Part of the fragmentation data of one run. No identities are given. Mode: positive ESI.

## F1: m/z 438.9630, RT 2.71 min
129.1012:43 132.1015:100 141.1035:30 143.1183:96 171.1123:65 229.1165:28 247.1286:93 395.2154:43 432.9106:40 433.2406:39

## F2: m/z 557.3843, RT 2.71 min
129.1012:100 143.1148:47 186.1247:46 200.1408:64 212.0910:68 226.1218:49 281.1996:61 283.1450:47 372.1889:46 396.2271:49

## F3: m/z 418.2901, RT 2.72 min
129.1022:97 132.1040:56 143.1174:48 247.1281:50 285.1602:36 290.1643:35 399.2174:44 406.9868:49 413.2497:42 416.2494:100

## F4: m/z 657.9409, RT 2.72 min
129.1002:71 186.1243:100 245.0746:61 281.0983:64 344.1484:61 365.1381:56 397.1729:60 403.2348:64 485.2720:58 557.3171:81

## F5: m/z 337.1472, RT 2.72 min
98.0679:72 128.0591:78 142.0999:75 236.1572:100 239.1580:75 240.2293:75 241.1454:72 277.1917:78 282.1193:87 321.1800:72

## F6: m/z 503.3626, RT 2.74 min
131.0708:14 133.0857:100 134.0882:23 177.1108:96 221.1366:70 265.1632:26 309.1869:12 327.1980:14 371.2304:14 459.2827:26

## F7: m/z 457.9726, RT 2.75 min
132.1025:65 201.1256:22 247.1305:100 283.1389:21 337.1523:20 376.1694:24 414.2223:20 420.2401:22 451.9112:24 452.2516:45

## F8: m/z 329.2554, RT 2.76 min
105.0335:20 127.1113:14 141.0636:13 149.0595:100 155.1067:33 168.1125:13 175.1181:23 294.2167:13 311.2050:13 327.1327:12

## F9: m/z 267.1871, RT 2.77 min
129.0706:15 141.0901:17 149.0540:16 156.0626:15 174.9689:15 221.1502:16 247.1493:17 251.0796:16 265.1033:64 265.1404:100

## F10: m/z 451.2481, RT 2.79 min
167.0712:17 181.0533:19 181.0871:13 195.0762:14 234.0710:16 261.1166:15 267.1594:15 329.1410:23 347.1512:100 421.1842:33

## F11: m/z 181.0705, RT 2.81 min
95.0135:23 97.9688:29 108.0218:33 123.0075:26 137.0916:22 140.9668:16 153.0544:100 165.0890:50 171.0630:32 179.0640:16

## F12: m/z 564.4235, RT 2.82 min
133.0856:17 177.1123:21 221.1368:10 265.1651:9 337.1046:7 353.2164:6 503.3021:5 547.3324:100 548.3348:30 549.3370:6

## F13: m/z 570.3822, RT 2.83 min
153.0273:53 181.0508:100 184.0523:53 221.1355:64 249.1102:60 343.1047:71 490.9194:53 567.3638:56 568.1043:55 568.3173:55

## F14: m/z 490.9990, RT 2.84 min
129.1044:74 132.1029:72 186.1229:74 247.1288:74 251.1222:100 285.1581:61 327.2008:62 447.2437:74 484.9472:91 489.2686:61

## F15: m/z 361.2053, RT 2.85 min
105.0328:37 163.0757:100 164.0795:18 167.0695:20 181.0844:20 189.0907:22 285.1123:14 311.1268:18 315.1233:35 317.1379:21

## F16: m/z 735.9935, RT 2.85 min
214.1122:100 257.1989:89 321.1764:65 397.1942:63 467.2807:63 541.3262:61 573.1913:67 579.6645:63 603.2122:63 636.7407:74

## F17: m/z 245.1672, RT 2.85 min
109.1009:27 125.0961:61 143.1044:32 171.1033:73 172.1024:51 183.1021:27 189.1114:100 211.1320:29 227.1232:93 228.1364:30

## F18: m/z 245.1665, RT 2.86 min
97.1007:27 125.0964:100 126.1015:28 153.0879:21 171.1011:73 172.1034:21 189.1105:65 191.1008:23 193.1232:24 227.1281:48

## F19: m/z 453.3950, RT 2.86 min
100.1119:59 164.1378:29 182.1526:74 183.1584:35 258.1195:29 320.1545:38 435.3322:100 436.3429:29 451.2347:59 451.2730:38

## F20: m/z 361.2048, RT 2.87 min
105.0335:34 121.0629:13 132.0840:9 163.0750:100 164.0770:25 181.0485:12 181.0845:10 189.0929:10 285.1089:15 313.1448:8

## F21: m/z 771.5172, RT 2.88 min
143.1172:100 171.1118:53 186.1232:58 228.1326:53 245.0765:44 285.1568:49 299.1679:47 370.2465:89 686.8807:58 705.8835:45

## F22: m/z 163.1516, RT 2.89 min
101.0960:24 102.1002:12 103.0554:10 105.0348:17 106.9312:8 107.0706:100 108.0724:17 131.0473:9 142.9996:8 145.0169:9

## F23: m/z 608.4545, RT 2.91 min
133.0859:32 177.1112:24 221.1409:27 267.1534:19 297.1355:13 309.1913:16 505.8069:13 591.3597:100 592.3622:52 593.3597:15

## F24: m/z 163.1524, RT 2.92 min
89.0601:4 101.0965:27 105.0339:12 107.0701:100 108.0743:9 110.0500:2 128.0620:5 131.0494:4 135.0806:4 145.1220:6

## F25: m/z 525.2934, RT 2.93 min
133.0635:17 137.0599:68 163.0737:21 181.0485:27 295.1318:52 327.1602:100 328.1619:25 345.1676:20 365.1341:56 366.1440:20

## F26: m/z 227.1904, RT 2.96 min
109.1008:22 123.0787:32 125.0968:59 127.1105:36 133.1022:28 151.1111:93 173.1326:26 191.1434:47 209.1527:100 210.1563:25

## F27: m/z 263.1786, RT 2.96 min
125.0957:54 171.1017:96 182.1075:37 189.1121:57 227.1281:100 228.1314:27 235.0610:12 245.1387:95 246.1398:28 261.1090:21

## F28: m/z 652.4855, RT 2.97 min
133.0853:31 177.1128:15 221.1375:8 309.1920:7 337.1042:30 338.1048:7 591.3607:8 635.3860:100 636.3861:35 637.3884:10

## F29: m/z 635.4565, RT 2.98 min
131.0697:28 133.0862:100 175.0952:33 177.1124:59 221.1348:34 265.1608:41 309.1879:32 354.2132:27 441.2726:29 591.3516:36

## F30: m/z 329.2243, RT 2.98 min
105.0331:17 149.0594:53 166.0877:20 185.1186:20 195.0827:19 209.0920:20 237.0894:54 293.1144:19 311.1279:100 312.1325:19

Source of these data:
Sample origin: Homo sapiens
MS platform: maXis
Preparation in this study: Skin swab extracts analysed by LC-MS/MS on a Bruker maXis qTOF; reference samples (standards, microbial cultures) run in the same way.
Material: skin swab
Study: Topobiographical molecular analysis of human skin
